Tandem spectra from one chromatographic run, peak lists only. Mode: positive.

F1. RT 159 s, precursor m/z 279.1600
148.9507 22
167.1040 1
173.1624 1
182.9791 31
190.9099 2
197.0400 39
199.1172 3
201.0076 42
205.0175 100
206.1133 2
215.0644 60
216.0900 1
219.2047 2
223.0388 10
229.0372 14
234.9559 2
236.8939 1
243.0596 12
247.0221 48
251.1848 2
261.0407 80
262.0963 3

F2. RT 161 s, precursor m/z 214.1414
86.1179 15
89.0360 15
99.9906 23
127.9287 12
131.9396 7
142.0222 17
142.9244 13
149.0094 4
156.0011 12
168.0718 16
171.2127 19
172.0868 49
182.0161 43
186.0837 100
196.0164 59
197.0947 84

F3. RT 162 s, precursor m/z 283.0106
89.1256 36
102.9215 3
104.9913 8
123.0042 7
132.9782 93
139.1448 3
153.1196 2
164.1032 4
177.1263 100
187.0445 3
193.1158 6
201.0739 11
208.1920 9
209.2357 11
219.0587 6
239.2570 15
241.2272 7
251.2511 14
253.1778 4
264.2406 7
265.2555 52
266.1642 3

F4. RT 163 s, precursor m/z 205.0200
88.0867 6
89.1095 3
97.0585 9
108.1060 6
115.9358 1
122.9354 3
130.1249 4
131.0455 75
135.1543 3
144.1650 2
149.0239 28
159.0955 16
163.2129 9
167.1205 7
177.1635 11
178.0376 5
187.0745 26
188.1498 100

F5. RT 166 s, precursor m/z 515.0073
104.9921 31
128.9535 3
186.9954 100
268.9163 4
268.9986 46

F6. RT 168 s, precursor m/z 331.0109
128.9539 4
145.1044 60
175.0153 6
186.0581 100
187.0616 6
237.0499 5
258.0982 9

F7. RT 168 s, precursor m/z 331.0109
128.9892 13
166.0181 9
186.1274 53
187.0622 22
195.0225 8
197.1703 9
207.0771 37
208.1929 26
229.2109 14
235.1102 9
249.0552 44
249.7289 10
253.0992 82
256.1786 10
257.1919 14
258.1863 13
269.2024 14
271.1334 28
275.2126 16
285.2124 12
299.1385 74
313.1026 100

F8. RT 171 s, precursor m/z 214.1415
72.1017 3
97.0254 17
98.1016 5
102.0333 3
112.9889 3
134.9229 4
136.0103 3
153.1474 17
154.1103 31
154.9941 9
158.0943 39
160.9475 4
168.1323 4
171.1342 65
176.9960 17
178.1005 3
179.1803 9
182.1177 12
183.1289 9
186.0970 7
196.0936 100
197.1784 64

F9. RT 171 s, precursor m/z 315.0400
118.9867 2
128.9535 1
153.1279 1
164.9292 1
187.1116 1
189.0291 1
219.0393 5
237.0494 1
241.0972 1
254.2113 3
255.1129 3
255.1590 5
256.1625 1
283.0108 10
283.1077 3
315.0370 100

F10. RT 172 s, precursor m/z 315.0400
85.0778 20
123.1584 4
137.0432 3
153.1665 7
161.1942 3
169.9863 6
173.1671 5
187.1272 21
213.1445 5
215.2728 4
217.2126 4
219.0983 3
254.2213 59
255.2458 100
256.1076 13
269.2717 11
271.2094 9
272.2549 5
283.0689 98
287.1575 11
297.2762 42
298.2671 10

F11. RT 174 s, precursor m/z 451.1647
331.1497 2
377.0893 1
387.1717 27
395.0886 100
433.1217 24

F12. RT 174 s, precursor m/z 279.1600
95.0853 3
109.1029 3
120.9660 6
137.0958 4
149.0232 100
180.9033 4
183.0417 7
197.0584 5
201.0526 9
215.0679 6
220.7907 2
258.1087 3
260.8616 4
261.2184 3

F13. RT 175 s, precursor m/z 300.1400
85.0449 5
108.0658 4
132.0492 3
139.0423 3
141.1299 7
162.1525 3
164.9027 6
184.0434 3
203.1269 4
226.2186 4
230.1874 3
235.9852 3
240.0865 9
241.0733 100
254.1981 3
255.1516 4
259.0449 7
264.1786 4
268.2719 4
282.2085 39
283.0714 74
283.8405 4

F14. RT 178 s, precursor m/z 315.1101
81.1068 3
85.0944 14
86.0629 3
135.0184 4
142.9734 2
148.8677 3
153.1624 7
164.9797 4
173.1728 2
186.9904 20
227.0734 3
233.1345 3
241.2359 2
254.1667 25
255.1401 100
256.1927 46
269.1879 9
273.2947 4
283.0717 41
287.2015 4
297.1338 21
298.1703 4

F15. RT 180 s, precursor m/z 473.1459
266.9799 1
371.1636 1
409.1747 17
417.0844 2
473.1457 100

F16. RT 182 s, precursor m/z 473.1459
267.1405 4
309.0872 4
333.1306 5
340.9922 3
371.0912 8
373.1993 4
376.7679 2
401.0965 3
409.0709 100
410.1918 17
412.0740 7
413.4350 7
415.0924 9
417.0122 20
429.2947 5
430.2134 3
431.8318 8
438.2423 3
441.1089 3
454.4387 7
455.1322 19
456.2679 10

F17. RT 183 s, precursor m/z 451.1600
117.0100 4
135.0207 3
147.0208 2
165.0312 16
175.0154 6
181.0265 2
231.0782 8
275.0681 4
283.1093 2
313.1201 5
321.0289 6
331.1305 100
339.0396 14
347.0811 2
369.1828 8
377.0916 43
387.1935 59
395.1017 95
433.1544 54
451.1649 46

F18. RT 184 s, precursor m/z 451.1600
331.0437 6
339.0193 1
377.0120 3
387.0796 64
394.1099 3
395.0115 100
433.0526 58

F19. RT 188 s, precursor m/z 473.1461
184.2174 2
253.2552 2
255.2527 2
329.2640 2
340.2152 2
355.2341 2
371.2059 5
373.2471 13
374.9462 2
397.3478 1
409.1302 100
410.1947 20
413.1428 2
413.8051 4
415.2694 4
417.1591 12
426.1615 3
437.4879 2
454.3729 6
455.2188 10
456.1898 3
464.0861 3

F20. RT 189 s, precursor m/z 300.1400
99.0414 8
130.9791 3
165.0436 3
167.9775 10
171.1266 5
172.1248 7
176.1724 4
198.2279 3
199.0972 4
202.0102 4
222.9589 7
224.9739 3
232.9568 4
240.1755 8
241.1226 30
254.1999 5
268.3024 10
270.1806 5
282.1956 53
283.0836 100
283.6961 4
284.7074 4

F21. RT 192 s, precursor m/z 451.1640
331.0704 4
338.8946 1
369.1257 1
377.0720 2
387.0682 60
394.9861 100
433.0468 53

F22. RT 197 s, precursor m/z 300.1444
99.0533 35
105.9593 5
114.0793 4
132.1109 8
144.9335 3
162.0907 3
167.8076 13
183.1509 5
185.1550 5
199.1844 4
208.0812 5
226.1688 5
238.9306 6
240.1153 8
241.1167 50
242.0203 5
243.1599 4
253.1407 8
265.3140 7
267.1784 5
271.9782 8
283.2647 100

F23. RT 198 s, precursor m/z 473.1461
264.8640 6
311.3140 4
341.1692 3
353.2015 8
371.0932 9
373.2305 6
375.1371 9
388.0699 5
390.1862 3
409.1576 100
410.2296 25
413.2047 8
413.8398 4
415.1518 9
417.1400 26
427.5107 6
429.1078 9
437.3263 13
441.3021 5
454.1631 9
455.2405 38
456.2310 11

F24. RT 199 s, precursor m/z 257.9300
85.0163 14
86.0818 7
122.9022 6
156.0630 6
159.0873 7
159.9377 6
169.0636 8
173.0985 6
182.1303 8
183.1261 10
184.0443 6
188.1252 5
198.1466 10
199.1955 13
215.1530 18
226.0024 9
229.0686 6
235.0229 6
239.2004 26
240.0880 16
241.1983 100
243.2004 6

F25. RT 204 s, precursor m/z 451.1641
331.0839 4
339.0827 1
377.1072 2
387.1356 55
395.0502 100
433.0906 49

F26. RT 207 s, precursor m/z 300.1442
114.1030 13
123.0452 8
144.8691 4
146.1112 4
164.9027 4
168.1199 10
179.9588 5
205.2474 4
229.2675 4
237.2013 5
239.0258 6
255.2148 8
256.0453 14
257.9209 6
264.1111 10
268.1287 16
269.2098 5
272.1162 14
282.1676 17
283.0323 61
291.7101 6
300.1469 100

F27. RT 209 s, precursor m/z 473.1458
250.1204 3
267.0461 3
277.0777 3
327.0690 3
359.2587 3
367.2027 3
371.1912 4
375.0616 4
377.1824 3
409.1993 100
410.2585 17
414.8418 8
417.1534 15
417.9986 4
419.2752 4
429.1128 6
431.7977 10
437.3544 17
454.5067 9
455.2342 33
456.1432 6
463.8263 3

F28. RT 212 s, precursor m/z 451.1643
331.1202 4
338.9934 1
377.0982 2
387.1648 54
395.0608 100
433.1053 49

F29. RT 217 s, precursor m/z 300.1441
152.1424 7
164.9312 18
168.0691 21
173.1973 8
183.0929 10
200.0523 14
202.1472 10
223.0996 9
224.2366 7
225.0142 16
226.8353 18
240.2768 20
241.1820 10
244.1816 8
254.1764 10
258.2640 9
264.1358 39
265.1033 9
268.1897 16
272.2282 13
282.0672 100
283.0705 80

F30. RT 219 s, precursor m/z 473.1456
169.0817 3
223.2268 3
255.0467 4
339.2447 3
353.1729 4
357.1624 3
371.0627 5
388.0368 3
409.0874 100
410.1219 19
413.0525 7
413.7444 8
415.0913 6
417.1106 21
427.1948 4
428.9933 12
437.3528 22
452.2336 3
454.2549 9
455.2520 39
456.1683 5
464.7124 3

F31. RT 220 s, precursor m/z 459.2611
97.1082 16
117.9125 16
136.1497 18
140.1766 15
142.9479 100
164.9296 28
280.9480 36
300.8375 22
340.7009 15
357.1470 90
403.2033 66
442.8107 22

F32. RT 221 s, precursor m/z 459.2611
197.0529 18
239.1133 16
255.1599 12
269.0853 10
281.0717 20
311.2228 16
329.2616 18
330.1511 24
339.1965 53
357.2714 15
360.9115 49
365.3634 19
381.3712 18
398.9188 23
401.2011 22
403.2427 66
415.1716 14
417.8812 14
427.1674 10
441.1017 87
442.4150 100
443.3109 10

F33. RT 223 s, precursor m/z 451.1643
331.0776 4
339.0567 1
377.0069 2
387.1098 53
395.0035 100
433.0453 48

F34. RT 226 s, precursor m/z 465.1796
331.0899 4
369.2079 1
377.0762 3
387.1026 63
409.0232 53
433.0807 100
447.2521 3

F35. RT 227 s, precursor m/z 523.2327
100.8678 7
126.9762 6
220.9234 6
246.7793 7
268.3199 7
362.8411 45
380.8510 21
433.1536 13
442.8075 84
460.8184 100
465.1751 13
486.0322 6
492.1802 7

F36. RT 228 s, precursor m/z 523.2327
279.3390 3
307.1223 3
335.3632 4
347.2429 3
377.0027 4
387.0219 5
393.1815 3
403.2892 11
409.3394 8
424.9193 12
441.5194 5
452.2286 5
461.4175 11
463.2096 13
464.4478 6
465.2584 100
467.9567 3
469.2757 2
491.3321 7
504.4204 12
505.4148 28
506.4165 4

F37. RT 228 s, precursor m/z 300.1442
100.0773 3
112.0164 2
164.9203 2
191.1974 3
194.1301 3
198.1188 3
202.2501 6
209.8346 3
227.0132 4
228.1347 2
239.1983 3
239.9348 2
241.1831 7
242.1850 3
253.2380 2
254.2850 3
255.2130 3
264.0489 3
265.2738 4
273.1618 3
282.1505 27
283.1039 100

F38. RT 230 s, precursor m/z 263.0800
95.0530 4
109.0700 6
121.1130 3
123.0589 3
135.0873 5
137.0904 5
147.0417 3
150.9926 3
163.1929 5
164.8705 16
175.0576 5
189.0832 8
191.2011 4
203.1513 3
205.1469 4
207.1222 6
217.2119 7
221.1732 6
231.0874 5
235.0717 5
245.0583 100
246.2341 5

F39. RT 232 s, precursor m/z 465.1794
331.0998 4
369.1573 1
377.0532 3
387.1418 64
409.0588 44
433.0983 100
447.3191 2

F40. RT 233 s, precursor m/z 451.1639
331.0869 4
338.9845 1
369.2113 1
377.1174 3
387.1255 55
394.0463 2
395.0474 100
433.0668 46

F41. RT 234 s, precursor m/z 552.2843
108.9392 3
145.0661 3
159.9817 3
209.1082 3
212.2472 4
221.8384 3
387.1961 4
391.7947 67
407.2167 3
433.1520 10
465.1769 7
471.7615 100
489.7709 25

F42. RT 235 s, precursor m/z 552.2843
154.9835 2
194.9753 3
239.0028 5
283.1033 2
327.2393 12
379.2791 2
444.1118 2
453.8764 5
454.9149 3
463.2372 3
465.0608 100
469.9814 3
490.2303 4
491.7411 2
494.0481 17
515.7367 3
516.4132 3
517.1763 3
518.1803 5
533.3419 13
534.2842 19
535.2527 7

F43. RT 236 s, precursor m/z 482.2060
130.1176 10
156.9750 11
164.9293 23
166.1397 11
273.3049 12
279.1469 10
288.7858 9
292.2007 12
306.8812 10
339.2497 100
384.8181 19
396.3236 10
402.8338 64
414.2209 11

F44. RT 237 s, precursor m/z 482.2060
182.8771 1
276.8669 1
301.2806 1
327.2480 1
339.3127 3
384.2701 1
401.2307 5
419.1595 10
421.6807 1
422.5078 1
423.2039 1
424.2003 1
426.1642 1
427.2469 2
436.2770 1
437.2090 1
446.3528 2
447.2648 2
451.2276 2
463.4764 4
464.3993 15
465.1732 100

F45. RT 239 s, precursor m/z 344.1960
85.0753 12
102.0829 2
155.2038 1
183.1129 16
213.2223 2
216.2377 1
232.0309 1
244.0909 1
266.1290 1
284.1253 1
285.1547 100
286.0087 4
308.1573 1
326.1707 5
327.2733 12

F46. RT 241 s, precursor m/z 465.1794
331.1324 4
377.0454 3
386.4366 3
387.2044 60
408.1793 1
409.1103 51
433.1393 100

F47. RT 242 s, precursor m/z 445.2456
239.0763 5
271.2310 6
275.3004 7
284.8708 11
325.3043 8
341.0174 14
343.1379 10
345.2614 5
363.1309 7
369.3415 5
373.3660 6
375.3343 6
385.2094 11
387.3922 5
399.4855 8
403.3267 5
409.2534 33
416.3869 8
427.2706 100
428.4196 12
429.1216 49
436.3796 15

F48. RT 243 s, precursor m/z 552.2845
94.8755 6
144.8714 5
174.0312 7
230.9669 5
387.1938 16
391.7950 56
433.1556 27
465.1773 11
471.7617 100
489.7723 14

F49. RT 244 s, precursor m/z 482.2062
115.1017 35
116.9294 42
166.0930 36
200.1391 37
267.2481 43
287.2084 31
299.9560 37
324.0020 33
402.8339 100
409.1152 85
425.1664 38
438.9226 41

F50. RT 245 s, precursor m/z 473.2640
225.1973 4
267.2068 4
281.1784 4
327.2941 5
341.1902 7
353.2300 5
363.3754 9
369.0216 8
370.2090 4
371.1939 12
385.2179 6
387.3447 16
394.2875 5
409.1390 100
410.1786 13
413.4666 20
414.0901 4
415.0946 18
417.1322 31
437.3379 39
455.3784 41
456.6583 5

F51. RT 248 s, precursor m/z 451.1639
331.0776 5
339.0718 2
377.1261 2
387.1111 53
395.0305 100
433.0912 49
434.1667 3

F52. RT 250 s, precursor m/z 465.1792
331.0356 5
369.0598 1
376.9971 2
387.0820 65
409.0105 50
433.0498 100

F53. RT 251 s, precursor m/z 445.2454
118.9174 4
138.0644 4
197.0596 5
220.0331 3
269.0585 3
271.9100 7
277.1037 5
301.2698 5
321.1476 3
335.2760 3
346.9951 10
370.0736 3
385.2943 3
386.9159 4
399.2081 11
409.4201 37
410.3429 6
415.1995 8
426.7233 25
427.4265 100
428.1995 7
429.1270 70

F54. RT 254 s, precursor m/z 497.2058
197.0084 12
245.0435 1
301.0808 3
371.1382 1
401.1482 42
409.1450 2
419.1352 100
440.0885 4
441.0509 6
447.0933 25
465.0937 55
466.0866 6
479.1211 26

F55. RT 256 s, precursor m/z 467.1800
117.0101 3
315.1224 2
323.0338 3
331.1312 13
332.1339 31
333.1360 71
369.1830 3
370.1870 2
371.1884 11
377.0895 5
378.0941 11
379.0966 33
387.1936 6
388.1971 2
389.1989 59
410.1192 3
411.1227 16
433.1541 7
434.1579 8
435.1595 100
449.1770 8
467.1850 79

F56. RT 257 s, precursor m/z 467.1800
331.1286 2
332.0686 3
333.0577 4
370.2317 1
371.1498 1
378.0129 2
379.0314 1
387.1990 12
388.1639 50
389.1286 62
409.0733 7
410.0735 23
411.0594 24
433.1814 11
434.1195 72
435.0963 100

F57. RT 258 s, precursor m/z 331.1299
83.0191 8
100.9814 4
174.9700 62
180.9707 6
227.0162 7
231.0254 41
275.0659 100
301.1043 2
313.1639 2

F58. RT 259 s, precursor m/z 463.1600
147.1168 1
177.0311 1
275.0081 14
351.0396 20
407.1023 100
463.1647 32

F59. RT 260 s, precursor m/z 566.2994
180.1461 4
378.2070 2
387.1609 2
433.0948 3
446.2832 2
464.1267 3
465.1516 100
466.2804 12
468.4265 2
493.2826 10
498.3228 11
502.6738 3
503.3432 4
504.2079 2
506.4260 4
516.7099 2
530.1323 3
534.2101 4
535.0963 2
547.2257 10
548.3713 13
549.2823 17

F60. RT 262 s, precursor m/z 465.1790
331.0536 5
369.1627 1
377.0905 3
386.3650 2
387.1293 64
409.0257 35
433.0581 100

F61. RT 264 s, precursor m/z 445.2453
123.0910 7
125.1031 6
129.0319 3
157.1844 6
234.2841 11
273.1555 6
333.2520 16
337.3641 11
343.2307 17
374.4596 18
387.2353 19
389.3703 4
391.3033 6
397.8939 5
404.8957 12
409.4258 9
410.3419 6
417.2837 6
427.3954 100
428.2141 29
429.0964 20
436.8591 21

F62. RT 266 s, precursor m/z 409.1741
164.8857 1
245.0189 3
313.1104 1
331.1058 58
352.0194 2
353.0347 6
377.0118 100
391.0615 3

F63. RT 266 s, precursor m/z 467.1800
149.0360 2
193.1674 1
285.8506 1
331.1278 10
332.1339 17
333.1360 44
369.1830 2
371.1893 8
377.0889 2
377.2136 2
378.0966 6
379.0966 20
387.1926 8
388.1964 4
389.1985 60
410.1196 5
411.1229 12
433.1497 5
434.1558 7
435.1596 100
449.1723 3
467.1851 54

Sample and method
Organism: Homo sapiens
Acquired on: LTQ Velos ETD
Clinical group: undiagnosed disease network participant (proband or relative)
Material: blood plasma
Method: LC-MS/MS lipidomics positive mode
Title: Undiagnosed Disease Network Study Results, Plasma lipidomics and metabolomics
